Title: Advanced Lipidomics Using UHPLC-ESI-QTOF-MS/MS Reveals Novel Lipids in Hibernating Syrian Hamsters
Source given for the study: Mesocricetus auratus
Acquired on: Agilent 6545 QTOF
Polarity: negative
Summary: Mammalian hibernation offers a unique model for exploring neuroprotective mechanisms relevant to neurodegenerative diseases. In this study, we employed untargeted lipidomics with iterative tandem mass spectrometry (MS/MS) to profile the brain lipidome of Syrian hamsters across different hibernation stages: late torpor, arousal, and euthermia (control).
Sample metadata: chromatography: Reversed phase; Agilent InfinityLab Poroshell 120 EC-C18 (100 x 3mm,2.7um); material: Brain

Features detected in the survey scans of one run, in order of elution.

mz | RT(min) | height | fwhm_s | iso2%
379.176 | 0.82 | 1.3e3 | 11 | -
253.082 | 0.82 | 1.3e3 | 4 | -
107.050 | 0.82 | 1.2e3 | 13 | -
407.206 | 0.82 | 1.2e3 | 9 | -
144.045 | 0.82 | 1.2e3 | 5 | -
65.002 | 0.82 | 1.2e3 | 9 | -
209.081 | 0.82 | 1.2e3 | 13 | -
255.124 | 0.82 | 1.2e3 | 14 | -
197.081 | 0.82 | 1.1e3 | 13 | -
401.217 | 0.82 | 1.1e3 | 9 | -
99.023 | 0.82 | 1.1e3 | 8 | -
301.128 | 0.82 | 1.0e3 | 13 | -
231.102 | 0.82 | 1.0e3 | 6 | -
137.097 | 0.82 | 1.0e3 | 10 | -
191.071 | 0.82 | 1.0e3 | 9 | -
165.091 | 0.82 | 9.9e2 | 9 | -
237.077 | 0.82 | 8.4e2 | 12 | -
451.328 | 0.82 | 7.8e2 | 18 | -
247.097 | 0.82 | 7.7e2 | 6 | -
219.066 | 0.82 | 7.3e2 | 5 | -
467.227 | 0.82 | 7.2e2 | 5 | -
453.210 | 0.82 | 7.0e2 | 6 | -
309.132 | 0.82 | 6.1e2 | 10 | -
435.200 | 0.82 | 6.1e2 | 8 | -
369.228 | 0.83 | 3.3e3 | 9 | -
228.160 | 0.83 | 3.2e3 | 5 | -
177.091 | 0.83 | 3.0e3 | 6 | -
239.067 | 0.83 | 2.8e3 | 4 | -
235.097 | 0.83 | 2.8e3 | 5 | -
121.029 | 0.83 | 2.7e3 | 5 | -
345.170 | 0.83 | 2.6e3 | 5 | -
179.107 | 0.83 | 2.5e3 | 10 | -
279.123 | 0.83 | 2.3e3 | 6 | -
409.222 | 0.83 | 2.2e3 | 6 | -
221.118 | 0.83 | 2.2e3 | 6 | -
411.238 | 0.83 | 2.0e3 | 6 | -
341.196 | 0.83 | 1.9e3 | 6 | -
239.128 | 0.83 | 1.7e3 | 10 | -
223.134 | 0.83 | 1.6e3 | 8 | -
127.040 | 0.83 | 1.5e3 | 5 | -
261.134 | 0.83 | 1.4e3 | 10 | -
215.128 | 0.83 | 1.3e3 | 9 | -
389.194 | 0.83 | 1.3e3 | 7 | -
242.139 | 0.83 | 1.2e3 | 5 | -
165.128 | 0.83 | 1.2e3 | 6 | -
425.216 | 0.83 | 1.2e3 | 12 | -
257.140 | 0.83 | 1.0e3 | 9 | -
373.200 | 0.83 | 1.0e3 | 8 | -
564.258 | 0.83 | 9.3e2 | 7 | -
437.217 | 0.83 | 8.2e2 | 6 | -
590.274 | 0.83 | 7.9e2 | 5 | -
374.221 | 0.83 | 7.8e2 | 21 | -
323.150 | 0.83 | 7.4e2 | 8 | -
455.227 | 0.83 | 7.4e2 | 5 | -
205.123 | 0.83 | 7.2e2 | 8 | -
217.122 | 0.83 | 7.1e2 | 6 | -
255.159 | 0.83 | 6.8e2 | 12 | -
327.145 | 0.83 | 6.8e2 | 7 | -
580.252 | 0.83 | 6.6e2 | 5 | -
301.167 | 0.83 | 6.3e2 | 10 | -
217.086 | 0.83 | 6.0e2 | 5 | -
227.128 | 0.85 | 3.3e3 | 6 | -
83.014 | 0.85 | 3.0e3 | 10 | -
343.212 | 0.85 | 2.5e3 | 6 | -
393.227 | 0.85 | 2.5e3 | 5 | -
307.142 | 0.85 | 2.2e3 | 5 | -
153.128 | 0.85 | 2.1e3 | 4 | -
391.211 | 0.85 | 2.1e3 | 5 | -
263.128 | 0.85 | 1.8e3 | 6 | -
265.144 | 0.85 | 1.8e3 | 7 | -
167.107 | 0.85 | 1.6e3 | 10 | -
299.149 | 0.85 | 1.5e3 | 9 | -
283.155 | 0.85 | 1.5e3 | 7 | -
92.026 | 0.85 | 1.4e3 | 10 | -
297.134 | 0.85 | 1.4e3 | 14 | -
269.139 | 0.85 | 1.4e3 | 10 | -
427.233 | 0.85 | 1.1e3 | 7 | -
301.201 | 0.85 | 1.1e3 | 7 | -
548.262 | 0.85 | 1.1e3 | 6 | -
397.222 | 0.85 | 9.8e2 | 7 | -
271.154 | 0.85 | 9.4e2 | 5 | -
355.210 | 0.85 | 7.3e2 | 7 | -
297.169 | 0.85 | 7.2e2 | 16 | -
361.223 | 0.85 | 7.2e2 | 7 | -
479.229 | 0.85 | 6.6e2 | 6 | -
329.168 | 0.85 | 6.5e2 | 10 | -
443.227 | 0.85 | 6.4e2 | 5 | -
339.181 | 0.85 | 6.3e2 | 6 | -
129.092 | 0.87 | 3.5e3 | 10 | -
209.118 | 0.87 | 2.9e3 | 6 | -
303.145 | 0.87 | 2.7e3 | 5 | -
281.139 | 0.87 | 2.5e3 | 7 | -
256.155 | 0.87 | 2.3e3 | 4 | -
108.021 | 0.87 | 2.2e3 | 10 | -
283.191 | 0.87 | 2.1e3 | 9 | -
343.176 | 0.87 | 1.9e3 | 5 | -
341.160 | 0.87 | 1.9e3 | 6 | -
323.186 | 0.87 | 1.8e3 | 7 | -
191.107 | 0.87 | 1.8e3 | 6 | -
379.212 | 0.87 | 1.5e3 | 11 | -
251.128 | 0.87 | 1.5e3 | 10 | -
235.133 | 0.87 | 1.4e3 | 10 | -
387.193 | 0.87 | 1.4e3 | 4 | -
241.144 | 0.87 | 1.4e3 | 7 | -
510.283 | 0.87 | 1.4e3 | 5 | -
253.144 | 0.87 | 1.3e3 | 10 | -
141.128 | 0.87 | 1.2e3 | 5 | -
217.143 | 0.87 | 1.2e3 | 3 | -
526.278 | 0.87 | 1.2e3 | 9 | -
395.207 | 0.87 | 1.1e3 | 15 | -
158.975 | 0.87 | 9.0e2 | 11 | -
309.171 | 0.87 | 9.0e2 | 6 | -
293.139 | 0.87 | 8.9e2 | 7 | -
193.123 | 0.87 | 8.8e2 | 7 | -
385.180 | 0.87 | 7.7e2 | 4 | -
367.172 | 0.87 | 7.5e2 | 6 | -
457.243 | 0.87 | 6.9e2 | 6 | -
376.218 | 0.87 | 6.5e2 | 5 | -
431.266 | 0.87 | 6.1e2 | 7 | -
242.176 | 0.89 | 3.9e3 | 6 | -
243.123 | 0.89 | 3.4e3 | 7 | -
181.123 | 0.89 | 3.3e3 | 6 | -
155.108 | 0.89 | 2.5e3 | 8 | -
221.154 | 0.89 | 1.3e3 | 6 | -
237.113 | 0.89 | 1.2e3 | 9 | -
163.112 | 0.89 | 1.2e3 | 5 | -
99.926 | 0.89 | 1.2e3 | 12 | -
168.042 | 0.89 | 1.0e3 | 12 | -
313.201 | 0.89 | 9.1e2 | 12 | -
183.138 | 0.89 | 7.6e2 | 8 | -
289.144 | 0.89 | 6.7e2 | 5 | -
437.254 | 0.89 | 6.1e2 | 7 | -
153.092 | 0.90 | 3.7e3 | 4 | -
281.175 | 0.90 | 3.3e3 | 7 | -
96.971 | 0.90 | 2.9e3 | 35 | -
199.133 | 0.90 | 2.6e3 | 9 | -
186.113 | 0.90 | 2.2e3 | 3 | -
285.133 | 0.90 | 2.2e3 | 9 | -
267.159 | 0.90 | 1.5e3 | 7 | -
313.177 | 0.90 | 9.7e2 | 5 | -
187.112 | 0.90 | 9.4e2 | 5 | -
542.273 | 0.90 | 9.1e2 | 4 | -
213.055 | 0.92 | 1.7e3 | 7 | -
315.195 | 0.92 | 1.0e3 | 12 | -
219.138 | 0.92 | 2.1e3 | 8 | -
247.133 | 0.92 | 1.1e3 | 7 | -
286.209 | 0.92 | 6.0e2 | 6 | -
197.060 | 0.92 | 5.9e2 | 3 | -
331.247 | 0.93 | 1.7e3 | 10 | -
381.227 | 0.93 | 1.6e3 | 10 | -
152.035 | 0.93 | 8.6e2 | 5 | -
461.289 | 0.93 | 6.7e2 | 4 | -
289.180 | 0.93 | 1.3e3 | 5 | -
173.104 | 0.93 | 1.1e3 | 4 | -
298.210 | 0.93 | 6.3e2 | 6 | -
437.223 | 0.94 | 8.1e2 | 2 | -
299.186 | 0.94 | 6.4e2 | 8 | -
213.149 | 0.94 | 1.9e3 | 6 | -
201.149 | 0.94 | 1.1e3 | 3 | -
239.165 | 0.94 | 1.1e3 | 10 | -
256.192 | 0.94 | 6.8e2 | 3 | -
328.221 | 0.95 | 1.6e3 | 12 | -
377.197 | 0.95 | 6.9e2 | 11 | -
579.295 | 0.95 | 6.5e2 | 7 | -
270.171 | 0.95 | 1.4e3 | 3 | -
332.193 | 0.95 | 8.6e2 | 9 | -
193.159 | 0.95 | 6.2e2 | 2 | -
323.222 | 0.96 | 6.3e2 | 16 | -
371.205 | 0.96 | 6.2e2 | 3 | -
380.250 | 0.96 | 5.9e2 | 5 | -
396.245 | 0.97 | 6.2e2 | 7 | -
331.191 | 0.97 | 3.1e3 | 10 | -
285.182 | 0.97 | 1.8e3 | 26 | -
181.086 | 0.97 | 9.5e2 | 4 | -
363.253 | 0.97 | 7.1e2 | 4 | -
277.182 | 0.98 | 3.2e3 | 3 | -
399.270 | 0.98 | 1.4e3 | 12 | -
375.235 | 0.98 | 9.2e2 | 3 | -
145.097 | 0.98 | 8.6e2 | 18 | -
297.206 | 0.99 | 3.7e3 | 9 | -
395.243 | 0.99 | 2.0e3 | 13 | -
379.248 | 0.99 | 1.8e3 | 10 | -
315.216 | 0.99 | 1.6e3 | 11 | -
383.243 | 0.99 | 1.6e3 | 3 | -
241.180 | 0.99 | 1.3e3 | 4 | -
359.242 | 0.99 | 1.2e3 | 3 | -
361.237 | 0.99 | 1.2e3 | 4 | -
387.238 | 0.99 | 1.1e3 | 4 | -
425.254 | 0.99 | 1.1e3 | 4 | -
401.251 | 0.99 | 1.0e3 | 4 | -
441.249 | 0.99 | 9.6e2 | 5 | -
271.191 | 0.99 | 9.5e2 | 2 | -
439.233 | 0.99 | 9.4e2 | 13 | -
508.266 | 0.99 | 9.0e2 | 5 | -
383.280 | 0.99 | 8.7e2 | 3 | -
399.237 | 0.99 | 8.5e2 | 7 | -
608.319 | 0.99 | 8.0e2 | 4 | -
467.265 | 0.99 | 7.5e2 | 6 | -
287.222 | 0.99 | 7.4e2 | 4 | -
301.237 | 0.99 | 7.1e2 | 3 | -
